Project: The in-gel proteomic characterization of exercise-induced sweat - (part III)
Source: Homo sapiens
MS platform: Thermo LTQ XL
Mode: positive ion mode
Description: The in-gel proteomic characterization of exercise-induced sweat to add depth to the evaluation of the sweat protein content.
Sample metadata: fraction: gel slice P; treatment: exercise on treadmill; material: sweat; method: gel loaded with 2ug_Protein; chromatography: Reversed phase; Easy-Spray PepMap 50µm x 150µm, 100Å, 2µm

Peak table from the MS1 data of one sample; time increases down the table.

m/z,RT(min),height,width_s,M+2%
769.331,61.72,3.4e3,44,-
1226.665,61.72,3.3e3,53,-
1171.918,61.72,3.1e3,39,-
755.141,61.72,3.0e3,33,-
779.968,61.72,2.7e3,29,-
952.295,61.72,2.5e3,49,-
770.878,61.72,2.2e3,33,-
436.878,61.72,1.0e3,80,-
952.407,61.78,4.6e3,53,-
682.789,61.78,4.2e3,23,-
1024.180,61.78,3.0e3,51,-
1037.692,61.78,1.7e3,41,-
746.133,61.87,6.7e3,31,-
792.128,61.87,6.6e3,20,-
819.146,61.87,5.5e3,44,-
1073.707,61.87,4.6e3,56,-
911.716,61.87,4.3e3,46,-
857.667,61.87,3.9e3,33,-
954.633,61.87,3.7e3,59,-
859.067,61.87,3.7e3,36,-
367.992,61.87,3.2e3,98,-
779.790,61.87,3.0e3,41,-
1147.766,61.87,3.0e3,37,-
830.552,61.87,2.6e3,31,-
706.554,61.87,2.6e3,31,-
1226.805,61.87,2.5e3,38,-
859.265,61.87,2.3e3,38,-
989.782,61.98,1.5e4,38,-
1131.179,61.98,1.4e4,29,-
989.908,61.98,1.3e4,33,-
879.920,61.98,1.1e4,29,-
1131.321,61.98,1.1e4,29,-
1131.465,61.98,1.1e4,29,-
1131.036,61.98,1.0e4,29,-
990.159,61.98,9.2e3,33,-
792.429,61.98,8.1e3,20,-
744.588,61.98,7.5e3,31,-
857.467,61.98,7.4e3,24,-
1224.665,61.98,7.4e3,37,-
990.032,61.98,7.3e3,54,-
